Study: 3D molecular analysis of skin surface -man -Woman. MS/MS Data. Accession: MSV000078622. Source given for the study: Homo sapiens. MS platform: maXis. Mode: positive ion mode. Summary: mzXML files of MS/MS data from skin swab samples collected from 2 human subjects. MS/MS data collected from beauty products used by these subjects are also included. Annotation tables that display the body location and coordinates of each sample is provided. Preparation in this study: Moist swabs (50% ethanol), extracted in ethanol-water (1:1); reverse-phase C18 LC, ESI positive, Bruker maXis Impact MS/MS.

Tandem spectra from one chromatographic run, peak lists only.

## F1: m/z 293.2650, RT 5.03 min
m/e | INTENSITY
---: | ---:
112.109 | 0.15
140.102 | 0.19
157.081 | 0.25
160.129 | 1.00
177.006 | 0.18
189.056 | 0.13
203.089 | 0.17
217.854 | 0.14
233.150 | 0.36
237.087 | 0.13
237.280 | 0.07
253.926 | 0.14
273.217 | 0.22
274.229 | 0.11
275.155 | 0.19
279.050 | 0.16
291.152 | 0.17

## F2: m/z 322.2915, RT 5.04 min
m/e | INTENSITY
---: | ---:
219.031 | 0.17
241.213 | 0.19
247.731 | 0.16
250.998 | 0.17
256.227 | 0.15
262.230 | 0.22
268.737 | 0.18
277.258 | 0.17
277.762 | 0.19
282.745 | 0.16
283.304 | 0.15
304.761 | 0.29
305.259 | 0.47
305.754 | 0.56
313.767 | 1.00
314.268 | 0.32
314.771 | 0.16
315.264 | 0.23

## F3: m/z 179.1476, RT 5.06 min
m/e | INTENSITY
---: | ---:
95.085 | 0.12
97.107 | 0.11
107.087 | 0.08
122.061 | 0.07
129.068 | 0.09
130.085 | 0.07
131.001 | 0.07
137.960 | 0.06
139.084 | 0.11
139.148 | 1.00
140.150 | 0.15
143.960 | 0.10
144.989 | 0.09
159.128 | 0.07
159.975 | 0.11
160.963 | 0.08
166.013 | 0.16
177.160 | 0.08

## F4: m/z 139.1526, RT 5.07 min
m/e | INTENSITY
---: | ---:
83.087 | 0.54
97.101 | 1.00
98.059 | 0.33
137.101 | 0.39

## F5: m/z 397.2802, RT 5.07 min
m/e | INTENSITY
---: | ---:
163.032 | 0.22
207.123 | 0.13
233.087 | 0.15
241.112 | 1.00
242.106 | 0.18
243.117 | 0.15
258.861 | 0.18
259.122 | 0.85
262.130 | 0.21
270.970 | 0.12
326.953 | 0.19
329.242 | 0.18
331.958 | 0.18
334.181 | 0.26
352.892 | 0.16
354.924 | 0.14
378.852 | 0.18
395.301 | 0.19

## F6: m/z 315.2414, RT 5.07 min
m/e | INTENSITY
---: | ---:
92.053 | 0.80
111.111 | 0.80
192.914 | 0.87
203.000 | 0.69
227.132 | 0.54
230.902 | 0.83
270.979 | 0.91
275.036 | 0.61
277.892 | 0.67
279.343 | 0.41
291.114 | 0.50
295.066 | 0.96
296.253 | 0.54
299.199 | 0.63
299.267 | 0.50
305.266 | 1.00
313.100 | 1.00
313.209 | 0.74

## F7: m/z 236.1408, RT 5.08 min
m/e | INTENSITY
---: | ---:
163.068 | 0.37
168.016 | 0.48
176.073 | 0.77
177.011 | 0.62
179.135 | 0.78
185.056 | 0.69
193.069 | 0.52
193.121 | 0.55
198.955 | 0.56
205.158 | 0.48
219.016 | 0.52
222.187 | 0.75
224.045 | 0.77
226.033 | 0.33
227.135 | 0.77
233.160 | 0.61
234.104 | 0.78
234.155 | 1.00

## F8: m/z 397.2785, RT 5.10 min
m/e | INTENSITY
---: | ---:
214.959 | 0.20
223.107 | 0.46
241.112 | 0.57
241.148 | 0.22
242.117 | 0.27
259.009 | 0.23
259.125 | 1.00
260.127 | 0.16
320.149 | 0.19
329.256 | 0.20
331.926 | 0.20
333.174 | 0.19
337.097 | 0.21
357.012 | 0.18
365.084 | 0.24
368.884 | 0.21
380.097 | 0.24
395.110 | 0.47

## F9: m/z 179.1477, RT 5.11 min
m/e | INTENSITY
---: | ---:
95.970 | 0.20
97.096 | 0.18
98.104 | 0.25
101.947 | 0.16
125.098 | 0.17
139.146 | 1.00
140.149 | 0.15
141.952 | 0.14
152.180 | 0.06
159.058 | 0.20

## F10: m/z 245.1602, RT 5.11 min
m/e | INTENSITY
---: | ---:
123.019 | 1.00
131.029 | 0.91
134.888 | 0.86
148.019 | 0.75
154.979 | 0.42
155.140 | 0.58
187.225 | 0.73
189.968 | 0.19
190.218 | 0.44
200.156 | 0.63
225.050 | 0.64
229.993 | 0.61
242.813 | 0.64
243.133 | 0.72

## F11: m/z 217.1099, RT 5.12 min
m/e | INTENSITY
---: | ---:
135.038 | 0.13
142.952 | 0.17
163.147 | 0.13
174.989 | 0.09
176.009 | 0.15
179.143 | 0.17
193.005 | 0.13
201.070 | 0.18
215.012 | 0.12
215.132 | 0.12
215.161 | 0.11
217.107 | 1.00

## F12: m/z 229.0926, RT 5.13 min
m/e | INTENSITY
---: | ---:
105.075 | 0.74
109.098 | 0.56
145.927 | 0.91
146.960 | 0.74
149.154 | 0.56
158.972 | 0.61
160.071 | 0.86
162.050 | 0.82
173.083 | 0.98
174.027 | 0.51
175.150 | 1.00
176.966 | 0.81
183.093 | 0.75
186.953 | 0.70
188.922 | 0.47
197.101 | 0.70
227.072 | 0.63
227.147 | 0.88

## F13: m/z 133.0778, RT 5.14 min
m/e | INTENSITY
---: | ---:
91.040 | 0.07
98.957 | 0.07
107.086 | 0.10
113.962 | 0.19
114.098 | 0.07
115.097 | 0.07
115.966 | 0.06
116.105 | 0.06
118.050 | 0.07
129.095 | 0.01
133.074 | 1.00

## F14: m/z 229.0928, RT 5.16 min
m/e | INTENSITY
---: | ---:
86.103 | 0.46
158.095 | 0.37
167.102 | 0.30
175.149 | 0.47
186.010 | 0.29
186.105 | 0.29
186.956 | 0.33
187.108 | 0.35
193.168 | 0.35
196.114 | 1.00
197.118 | 0.39
202.170 | 0.28
205.012 | 0.39
205.123 | 0.42
211.123 | 0.49
213.079 | 0.29
227.147 | 0.30

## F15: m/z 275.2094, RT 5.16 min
m/e | INTENSITY
---: | ---:
105.077 | 0.34
107.089 | 0.57
115.042 | 0.38
116.144 | 0.41
139.000 | 0.42
152.949 | 0.40
157.052 | 0.42
158.053 | 0.45
160.126 | 1.00
177.170 | 0.35
185.037 | 0.29
204.181 | 0.35
208.089 | 0.65
218.201 | 0.34
235.209 | 0.38
237.123 | 0.49
245.023 | 0.38
253.162 | 0.42

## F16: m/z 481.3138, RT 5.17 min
m/e | INTENSITY
---: | ---:
218.198 | 0.15
223.089 | 0.14
229.081 | 1.00
231.095 | 0.16
233.146 | 0.18
234.145 | 0.17
242.116 | 0.18
245.113 | 0.16
275.205 | 0.41
276.198 | 0.16
308.141 | 0.15
362.060 | 0.17
394.336 | 0.24
396.857 | 0.19
421.141 | 0.21
424.445 | 0.16
441.164 | 0.18
479.148 | 0.20

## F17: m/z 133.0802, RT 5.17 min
m/e | INTENSITY
---: | ---:
105.072 | 0.43
106.062 | 0.46
113.962 | 1.00
114.079 | 0.14

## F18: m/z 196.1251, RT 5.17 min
m/e | INTENSITY
---: | ---:
95.083 | 0.42
113.964 | 0.32
121.102 | 0.45
122.102 | 0.42
123.116 | 0.20
131.001 | 0.50
134.101 | 0.67
139.037 | 0.26
154.961 | 1.00
157.151 | 0.39
161.130 | 0.23
165.054 | 0.62
175.147 | 0.33
176.148 | 0.45
179.151 | 0.34
179.170 | 0.23
194.117 | 0.66
194.162 | 0.58

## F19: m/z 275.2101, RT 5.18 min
m/e | INTENSITY
---: | ---:
109.875 | 0.19
113.962 | 0.25
133.100 | 0.18
140.107 | 0.24
142.125 | 0.25
157.048 | 1.00
178.164 | 0.17
183.818 | 0.18
185.051 | 0.25
189.165 | 0.17
192.177 | 0.18
193.968 | 0.19
217.198 | 0.24
219.213 | 0.24
235.206 | 0.82
236.208 | 0.17
273.096 | 0.22
273.190 | 0.19

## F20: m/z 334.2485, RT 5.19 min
m/e | INTENSITY
---: | ---:
105.070 | 0.11
194.046 | 0.04
204.978 | 0.10
248.172 | 0.08
268.065 | 0.13
275.198 | 1.00
276.113 | 0.04
276.216 | 0.12
277.205 | 0.07
282.234 | 0.13
285.728 | 0.13
287.233 | 0.08
295.035 | 0.10
316.050 | 0.10

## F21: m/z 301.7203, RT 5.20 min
m/e | INTENSITY
---: | ---:
235.157 | 0.10
235.209 | 0.09
241.086 | 0.10
267.056 | 0.17
270.160 | 0.14
277.258 | 0.12
283.164 | 0.10
285.281 | 0.12
290.201 | 0.12
292.715 | 0.17
299.108 | 1.00
299.166 | 0.14
299.302 | 0.12
300.116 | 0.64

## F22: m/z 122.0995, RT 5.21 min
m/e | INTENSITY
---: | ---:
103.953 | 0.57
104.011 | 0.76
106.064 | 0.31
107.068 | 0.79
108.069 | 0.98
120.018 | 1.00

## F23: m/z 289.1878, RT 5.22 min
m/e | INTENSITY
---: | ---:
133.100 | 0.44
136.011 | 0.50
140.102 | 0.32
144.101 | 0.56
160.126 | 0.42
169.055 | 0.46
203.102 | 0.37
219.087 | 0.32
233.154 | 0.28
243.012 | 0.37
247.166 | 1.00
249.153 | 0.45
250.157 | 0.56
261.152 | 0.62
271.209 | 0.41
273.215 | 0.34
287.206 | 0.47
287.287 | 0.39

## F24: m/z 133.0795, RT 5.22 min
m/e | INTENSITY
---: | ---:
106.065 | 0.13
113.960 | 0.10
118.051 | 0.23
119.048 | 0.10
122.988 | 0.09
131.076 | 0.07
133.076 | 1.00

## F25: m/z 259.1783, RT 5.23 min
m/e | INTENSITY
---: | ---:
105.038 | 1.00
141.979 | 0.96
187.023 | 0.63
189.160 | 0.86
193.063 | 0.88
219.051 | 0.65
239.076 | 0.65
243.158 | 0.84
243.179 | 0.25
250.183 | 0.80
257.100 | 0.90

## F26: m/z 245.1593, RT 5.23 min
m/e | INTENSITY
---: | ---:
143.994 | 0.95
178.992 | 0.87
185.134 | 1.00
227.162 | 0.45
243.136 | 0.87
243.220 | 0.20

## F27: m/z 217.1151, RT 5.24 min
m/e | INTENSITY
---: | ---:
110.098 | 0.57
115.051 | 0.80
128.948 | 0.37
129.981 | 0.72
139.016 | 0.39
140.072 | 0.28
164.022 | 0.81
185.056 | 0.98
201.165 | 1.00
215.085 | 0.96

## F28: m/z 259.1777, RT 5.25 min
m/e | INTENSITY
---: | ---:
111.092 | 0.80
125.091 | 0.67
132.981 | 0.60
149.088 | 0.65
181.162 | 0.55
184.994 | 0.53
217.121 | 0.72
218.125 | 0.63
239.067 | 0.60
241.009 | 0.93
241.108 | 1.00
241.160 | 0.72
257.020 | 0.67
257.102 | 0.90
257.148 | 0.57
257.242 | 0.70

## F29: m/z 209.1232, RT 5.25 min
m/e | INTENSITY
---: | ---:
105.062 | 0.73
109.098 | 0.88
131.001 | 0.70
133.066 | 0.73
167.014 | 0.58
177.125 | 0.73
191.097 | 1.00
191.169 | 0.58

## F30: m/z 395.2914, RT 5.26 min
m/e | INTENSITY
---: | ---:
183.002 | 0.32
209.117 | 1.00
209.164 | 0.05
210.117 | 0.36
211.120 | 0.16
227.120 | 0.35
259.169 | 0.31
339.655 | 0.37
357.775 | 0.29
374.273 | 0.21
392.825 | 0.42
393.152 | 0.27
393.211 | 0.14

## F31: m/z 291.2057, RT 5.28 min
m/e | INTENSITY
---: | ---:
103.964 | 0.25
121.067 | 0.31
160.132 | 0.36
229.999 | 0.22
233.145 | 0.22
249.064 | 0.39
249.144 | 1.00
250.150 | 0.43
251.052 | 0.21
251.160 | 0.27
255.142 | 0.25
263.179 | 0.34
271.199 | 0.25
273.222 | 0.28
275.076 | 0.20
275.142 | 0.21
289.112 | 0.33
289.142 | 0.39

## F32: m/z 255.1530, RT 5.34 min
m/e | INTENSITY
---: | ---:
112.052 | 0.42
114.048 | 0.50
135.054 | 0.47
153.126 | 0.50
162.086 | 0.49
183.155 | 0.44
190.113 | 0.80
191.965 | 0.44
199.120 | 0.41
209.058 | 0.54
209.088 | 0.41
210.089 | 0.41
226.066 | 0.44
233.084 | 0.54
241.025 | 0.48
246.137 | 1.00
246.755 | 0.44
251.094 | 0.47

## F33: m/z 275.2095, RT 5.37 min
m/e | INTENSITY
---: | ---:
112.004 | 0.34
123.121 | 0.43
152.121 | 0.38
157.045 | 0.53
203.088 | 0.37
219.096 | 0.34
234.179 | 0.34
235.210 | 0.47
238.111 | 0.71
246.135 | 0.36
247.120 | 0.35
255.138 | 1.00
258.260 | 0.34
259.169 | 0.37
261.287 | 0.38
262.131 | 0.34
264.153 | 0.41
273.151 | 0.34

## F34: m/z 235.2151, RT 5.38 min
m/e | INTENSITY
---: | ---:
91.056 | 0.13
105.070 | 0.13
119.083 | 0.22
124.123 | 0.13
125.094 | 0.13
133.099 | 0.22
135.114 | 0.27
147.116 | 0.27
149.134 | 0.19
161.132 | 0.53
165.163 | 0.13
177.164 | 0.21
191.181 | 0.33
193.144 | 0.14
193.199 | 0.14
217.196 | 1.00
218.200 | 0.19
233.152 | 0.70

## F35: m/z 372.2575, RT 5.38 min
m/e | INTENSITY
---: | ---:
181.104 | 0.65
191.177 | 0.46
202.111 | 0.91
209.121 | 0.44
226.976 | 0.39
227.132 | 0.41
241.102 | 0.36
251.096 | 0.46
251.162 | 0.38
255.140 | 1.00
255.231 | 0.43
268.177 | 0.72
311.114 | 0.45
312.065 | 0.36
327.230 | 0.37
329.176 | 0.37
363.390 | 0.44
364.696 | 0.43

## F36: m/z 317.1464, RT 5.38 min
m/e | INTENSITY
---: | ---:
107.083 | 0.08
147.110 | 0.05
167.030 | 0.10
214.892 | 0.05
249.145 | 0.08
251.153 | 0.06
257.116 | 0.05
261.111 | 0.07
275.198 | 1.00
276.197 | 0.20
276.729 | 0.07
277.192 | 0.06
288.013 | 0.07
293.212 | 0.05
294.052 | 0.07
315.149 | 0.06
315.192 | 0.07
315.221 | 0.14

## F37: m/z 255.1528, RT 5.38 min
m/e | INTENSITY
---: | ---:
141.952 | 0.48
147.074 | 0.48
181.109 | 0.67
193.166 | 0.53
196.173 | 0.44
197.051 | 0.42
213.126 | 0.50
215.147 | 0.56
222.116 | 0.36
223.102 | 0.47
225.056 | 0.40
230.086 | 0.66
235.957 | 0.47
237.172 | 0.39
246.138 | 1.00
247.145 | 0.60
253.144 | 0.44
253.207 | 0.42

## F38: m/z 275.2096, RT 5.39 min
m/e | INTENSITY
---: | ---:
95.085 | 0.57
128.924 | 0.61
139.026 | 0.54
147.021 | 0.57
152.111 | 0.60
157.049 | 1.00
202.111 | 0.60
215.147 | 0.68
216.143 | 0.56
217.192 | 0.58
226.108 | 0.64
227.105 | 0.61
254.122 | 0.81
254.240 | 0.56
255.141 | 0.71
260.169 | 0.55
273.087 | 0.80
273.110 | 0.60

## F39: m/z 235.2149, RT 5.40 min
m/e | INTENSITY
---: | ---:
109.100 | 0.34
121.100 | 0.48
135.103 | 0.38
147.116 | 0.57
149.134 | 0.34
151.157 | 0.34
159.117 | 0.43
161.134 | 0.50
164.152 | 0.39
177.154 | 0.34
189.095 | 0.35
191.178 | 0.58
207.203 | 0.36
214.132 | 0.34
217.194 | 0.46
217.229 | 0.38
233.121 | 0.35
233.150 | 1.00

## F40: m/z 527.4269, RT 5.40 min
m/e | INTENSITY
---: | ---:
135.003 | 0.15
212.943 | 0.17
241.962 | 0.13
245.104 | 0.14
249.148 | 0.13
275.126 | 0.15
275.200 | 1.00
276.197 | 0.30
277.197 | 0.13
279.130 | 0.13
299.103 | 0.23
301.207 | 0.22
321.150 | 0.13
387.057 | 0.18
441.065 | 0.14
444.313 | 0.14
525.285 | 0.12
525.471 | 0.13

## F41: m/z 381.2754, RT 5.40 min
m/e | INTENSITY
---: | ---:
152.954 | 0.98
195.045 | 0.50
201.984 | 0.77
208.888 | 0.62
223.043 | 0.67
242.922 | 0.88
249.142 | 0.83
271.124 | 0.98
297.879 | 0.60
299.113 | 0.65
308.141 | 0.87
332.234 | 0.60
340.155 | 0.35
340.882 | 0.90
352.657 | 0.42
354.100 | 0.58
358.894 | 1.00
379.143 | 0.77

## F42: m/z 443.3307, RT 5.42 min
m/e | INTENSITY
---: | ---:
104.057 | 0.31
141.900 | 0.48
175.084 | 0.40
211.085 | 0.38
233.148 | 0.36
234.155 | 0.44
249.149 | 1.00
250.145 | 0.43
251.128 | 0.33
255.158 | 0.31
258.154 | 0.33
298.198 | 0.42
301.143 | 0.54
361.122 | 0.33
399.081 | 0.44
399.940 | 0.36
441.123 | 0.43
441.299 | 0.45

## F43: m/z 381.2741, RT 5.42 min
m/e | INTENSITY
---: | ---:
151.107 | 0.70
157.052 | 0.23
173.076 | 0.45
252.141 | 0.65
331.172 | 0.47
344.805 | 1.00
367.297 | 0.53
375.125 | 0.58
377.433 | 0.40

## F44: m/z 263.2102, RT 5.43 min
m/e | INTENSITY
---: | ---:
126.108 | 0.49
131.088 | 0.33
144.037 | 0.35
159.118 | 0.29
171.118 | 0.51
194.088 | 0.40
203.054 | 0.37
217.191 | 0.22
219.939 | 0.28
223.125 | 0.26
227.184 | 1.00
231.096 | 0.37
245.088 | 0.56
245.186 | 0.30
246.136 | 0.38
255.138 | 0.44
261.129 | 0.34
261.178 | 0.28

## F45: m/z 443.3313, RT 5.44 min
m/e | INTENSITY
---: | ---:
112.952 | 0.88
120.997 | 0.94
149.018 | 0.98
157.076 | 0.82
200.911 | 0.67
214.129 | 0.94
216.919 | 0.69
227.108 | 1.00
233.152 | 0.80
249.148 | 0.73
284.213 | 0.88
289.044 | 0.90
317.130 | 0.98
329.137 | 0.82
331.988 | 0.73
386.067 | 0.96
397.191 | 0.73
441.292 | 0.92

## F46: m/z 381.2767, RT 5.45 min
m/e | INTENSITY
---: | ---:
95.001 | 0.84
134.996 | 0.16
217.112 | 0.88
235.221 | 0.88
252.122 | 0.98
263.195 | 0.82
268.180 | 0.96
289.007 | 0.73
299.109 | 0.65
303.232 | 0.45
322.110 | 0.67
331.132 | 1.00
331.212 | 0.78
337.912 | 0.76

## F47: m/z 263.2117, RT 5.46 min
m/e | INTENSITY
---: | ---:
95.046 | 0.29
122.074 | 0.33
129.070 | 0.38
135.119 | 0.30
162.101 | 0.33
173.134 | 0.35
175.118 | 0.38
187.150 | 0.36
199.143 | 0.30
205.161 | 0.32
223.152 | 0.31
227.177 | 0.33
245.189 | 0.93
246.195 | 0.55
252.903 | 0.31
255.149 | 0.41
261.129 | 1.00
261.185 | 0.46

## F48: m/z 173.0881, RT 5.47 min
m/e | INTENSITY
---: | ---:
103.049 | 0.82
128.102 | 0.94
131.944 | 0.33
133.054 | 0.22
142.062 | 0.88
143.088 | 1.00
152.047 | 0.67
153.957 | 0.71
157.998 | 0.69
165.017 | 0.31
171.058 | 0.61

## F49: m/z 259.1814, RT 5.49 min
m/e | INTENSITY
---: | ---:
149.132 | 0.73
175.978 | 0.67
181.069 | 0.82
193.122 | 1.00
221.150 | 0.84
243.096 | 0.78
244.239 | 0.96
247.158 | 0.94
255.142 | 0.31
255.215 | 0.39
257.094 | 0.65
257.116 | 0.76

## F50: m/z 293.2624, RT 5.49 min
m/e | INTENSITY
---: | ---:
116.129 | 0.27
121.098 | 0.20
142.121 | 0.20
160.133 | 1.00
160.153 | 0.24
161.137 | 0.27
190.081 | 0.24
191.089 | 0.23
210.043 | 0.27
216.058 | 0.29
233.146 | 0.21
250.154 | 0.38
255.101 | 0.21
255.148 | 0.24
272.291 | 0.21
273.214 | 0.60
277.010 | 0.20
279.912 | 0.27

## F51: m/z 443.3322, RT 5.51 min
m/e | INTENSITY
---: | ---:
112.920 | 0.44
174.019 | 0.61
203.029 | 0.62
224.990 | 0.25
233.149 | 1.00
234.145 | 0.28
242.937 | 0.38
249.139 | 0.37
260.940 | 0.51
288.114 | 0.33
296.202 | 0.38
311.135 | 0.56
374.939 | 0.45
401.210 | 0.46
419.378 | 0.47
428.765 | 0.52
430.089 | 0.47
441.303 | 0.23

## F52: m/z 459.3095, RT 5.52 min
m/e | INTENSITY
---: | ---:
169.044 | 0.16
201.077 | 0.30
223.985 | 0.14
233.150 | 1.00
234.153 | 0.17
235.069 | 0.26
251.084 | 0.19
268.160 | 0.28
270.246 | 0.17
337.207 | 0.12
359.211 | 0.26
383.990 | 0.13
393.298 | 0.15
422.865 | 0.08
423.090 | 0.21
428.967 | 0.28
437.853 | 0.11
443.881 | 0.16

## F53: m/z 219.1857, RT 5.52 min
m/e | INTENSITY
---: | ---:
122.103 | 0.15
134.059 | 0.46
135.003 | 0.46
187.078 | 0.30
196.083 | 0.39
203.134 | 0.41
217.105 | 1.00
217.159 | 0.41

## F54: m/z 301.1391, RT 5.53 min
m/e | INTENSITY
---: | ---:
109.098 | 0.09
116.962 | 0.08
193.155 | 0.08
197.899 | 0.07
219.022 | 0.08
233.090 | 0.09
239.119 | 0.08
241.154 | 0.08
258.253 | 0.15
268.095 | 0.09
271.076 | 0.07
276.113 | 0.09
285.277 | 0.08
289.111 | 0.07
299.111 | 1.00
299.156 | 0.09
299.179 | 0.09
299.262 | 0.08

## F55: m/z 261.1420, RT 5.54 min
m/e | INTENSITY
---: | ---:
106.005 | 0.22
149.129 | 0.38
158.101 | 0.27
169.016 | 0.25
189.040 | 0.29
189.160 | 0.21
218.884 | 0.27
219.138 | 0.38
220.048 | 0.21
221.138 | 0.24
237.050 | 0.24
237.111 | 0.18
241.153 | 0.20
241.946 | 0.19
243.024 | 0.23
243.086 | 0.29
259.086 | 0.23
259.165 | 1.00

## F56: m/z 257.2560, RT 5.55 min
m/e | INTENSITY
---: | ---:
80.066 | 0.16
129.165 | 1.00
130.999 | 0.15
136.966 | 0.45
205.201 | 0.21
224.036 | 0.41
229.140 | 0.34
236.012 | 0.41
236.132 | 0.39
237.218 | 0.25
241.154 | 0.27
241.207 | 0.45
242.290 | 0.07
255.139 | 0.46

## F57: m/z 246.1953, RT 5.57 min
m/e | INTENSITY
---: | ---:
130.017 | 0.41
131.083 | 0.29
142.076 | 0.39
153.960 | 0.48
157.099 | 0.28
159.123 | 0.46
161.099 | 0.52
187.149 | 0.55
199.149 | 0.35
206.917 | 0.25
209.153 | 1.00
210.141 | 0.40
210.161 | 0.35
213.157 | 0.36
219.178 | 0.41
227.171 | 0.39
244.170 | 0.43
246.192 | 0.29

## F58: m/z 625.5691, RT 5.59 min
m/e | INTENSITY
---: | ---:
250.183 | 0.33
278.884 | 0.38
297.254 | 0.28
308.794 | 0.40
364.787 | 0.28
375.190 | 0.34
443.366 | 0.34
447.919 | 0.42
453.321 | 0.32
475.953 | 0.28
532.496 | 0.37
591.479 | 0.67
592.497 | 0.31
599.054 | 0.33
608.465 | 0.27
608.517 | 0.31
609.511 | 1.00
610.529 | 0.43

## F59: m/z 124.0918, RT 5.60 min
m/e | INTENSITY
---: | ---:
103.956 | 0.05
106.067 | 0.13
107.075 | 0.13
121.087 | 0.10
122.096 | 1.00

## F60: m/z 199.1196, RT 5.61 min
m/e | INTENSITY
---: | ---:
94.038 | 0.43
106.989 | 0.41
143.078 | 0.35
145.111 | 0.39
155.083 | 0.38
157.102 | 1.00
158.000 | 0.41
158.960 | 0.40
159.085 | 0.38
165.053 | 0.38
166.075 | 0.49
172.093 | 0.38
176.078 | 0.46
179.090 | 0.55
182.960 | 0.38
187.080 | 0.53
189.127 | 0.40
197.057 | 0.46

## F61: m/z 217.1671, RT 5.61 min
m/e | INTENSITY
---: | ---:
111.078 | 0.67
131.006 | 1.00
144.085 | 0.62
144.962 | 0.49
147.078 | 0.94
174.971 | 0.92
204.998 | 0.24
207.014 | 0.98
215.140 | 0.57

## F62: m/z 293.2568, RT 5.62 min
m/e | INTENSITY
---: | ---:
119.083 | 0.40
124.112 | 0.48
133.100 | 0.54
136.920 | 0.47
140.106 | 0.41
142.124 | 1.00
144.127 | 0.48
151.058 | 0.44
160.134 | 0.89
161.127 | 0.45
235.151 | 0.42
247.083 | 0.39
250.151 | 0.32
253.107 | 0.37
255.145 | 0.61
273.220 | 0.44
291.226 | 0.50
291.688 | 0.44

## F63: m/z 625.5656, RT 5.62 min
m/e | INTENSITY
---: | ---:
128.955 | 1.00
135.015 | 0.80
173.154 | 0.73
269.246 | 0.73
288.915 | 0.55
314.107 | 0.75
340.191 | 0.58
351.197 | 0.93
396.295 | 0.80
420.891 | 0.64
430.844 | 0.80
473.321 | 0.75
538.081 | 0.82
571.406 | 0.75
580.048 | 0.56
583.114 | 0.62
622.038 | 0.64
622.628 | 0.84

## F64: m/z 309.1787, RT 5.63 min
m/e | INTENSITY
---: | ---:
135.052 | 0.21
183.958 | 0.14
220.869 | 0.24
249.147 | 1.00
249.236 | 0.10
250.150 | 0.39
250.790 | 0.10
251.875 | 0.10
265.096 | 0.20
268.105 | 0.09
270.115 | 0.23
289.896 | 0.20
290.888 | 0.24
291.087 | 0.20
298.239 | 0.17
303.128 | 0.14
307.153 | 0.33
307.186 | 0.17

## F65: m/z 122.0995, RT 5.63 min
m/e | INTENSITY
---: | ---:
88.067 | 0.11
102.029 | 0.13
104.027 | 0.07
105.066 | 0.11
106.064 | 0.32
107.070 | 0.15
122.096 | 1.00

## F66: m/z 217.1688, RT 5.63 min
m/e | INTENSITY
---: | ---:
81.008 | 0.91
107.048 | 0.74
107.079 | 0.96
115.944 | 0.91
130.010 | 1.00
133.096 | 0.85
145.118 | 0.56
172.197 | 0.52
201.006 | 0.20
215.105 | 0.89

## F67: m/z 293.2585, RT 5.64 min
m/e | INTENSITY
---: | ---:
97.990 | 0.21
110.972 | 0.28
142.116 | 0.18
160.132 | 1.00
160.154 | 0.28
161.127 | 0.26
163.035 | 0.31
189.037 | 0.31
209.150 | 0.22
213.090 | 0.38
248.891 | 0.26
252.976 | 0.14
273.208 | 0.28
273.220 | 0.22
273.231 | 0.60
274.215 | 0.17
275.895 | 0.16
291.221 | 0.21

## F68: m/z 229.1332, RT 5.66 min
m/e | INTENSITY
---: | ---:
93.076 | 0.23
107.084 | 0.26
111.080 | 0.22
135.114 | 0.19
149.129 | 0.39
151.113 | 0.40
151.146 | 0.19
153.125 | 0.55
177.125 | 0.20
178.018 | 0.24
181.130 | 0.20
195.139 | 0.46
200.144 | 0.25
209.152 | 1.00
210.171 | 0.37
213.146 | 0.26
215.047 | 0.19
227.163 | 0.60

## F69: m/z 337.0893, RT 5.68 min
m/e | INTENSITY
---: | ---:
122.061 | 0.67
272.124 | 0.20
278.147 | 0.65
295.120 | 0.32
297.089 | 0.43
297.171 | 0.86
299.109 | 1.00
301.150 | 0.63
317.133 | 0.30
335.216 | 0.44

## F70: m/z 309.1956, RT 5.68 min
m/e | INTENSITY
---: | ---:
137.006 | 0.07
217.071 | 0.22
235.896 | 0.21
248.897 | 0.14
249.144 | 1.00
249.855 | 0.12
250.157 | 0.23
250.195 | 0.17
265.929 | 0.25
269.942 | 0.05
271.159 | 0.17
275.129 | 0.26

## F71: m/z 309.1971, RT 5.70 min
m/e | INTENSITY
---: | ---:
135.010 | 0.14
144.089 | 0.13
163.991 | 0.10
177.165 | 0.13
193.119 | 0.12
217.079 | 0.09
218.868 | 0.11
219.054 | 0.16
249.147 | 1.00
250.146 | 0.25
250.270 | 0.08
265.157 | 0.08
267.141 | 0.13
268.163 | 0.07
271.165 | 0.13
273.869 | 0.10
282.063 | 0.11
307.160 | 0.14

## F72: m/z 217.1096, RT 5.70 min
m/e | INTENSITY
---: | ---:
105.077 | 0.81
111.081 | 0.64
115.908 | 0.31
131.085 | 0.98
159.113 | 0.56
160.075 | 0.83
174.029 | 0.98
174.947 | 0.76
196.091 | 1.00
201.164 | 0.20
212.896 | 0.42
215.088 | 0.63
215.222 | 0.46

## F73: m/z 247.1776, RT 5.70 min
m/e | INTENSITY
---: | ---:
101.061 | 0.84
107.085 | 0.80
117.068 | 0.59
119.081 | 0.62
131.973 | 0.42
162.973 | 0.47
164.925 | 0.16
177.157 | 0.53
188.154 | 0.17
188.941 | 0.55
189.160 | 0.52
201.159 | 0.52
204.141 | 0.64
207.189 | 1.00
213.163 | 0.73
229.233 | 0.58
245.097 | 0.78

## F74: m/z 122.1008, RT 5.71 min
m/e | INTENSITY
---: | ---:
103.954 | 0.88
104.004 | 0.40
106.074 | 0.88
107.070 | 1.00
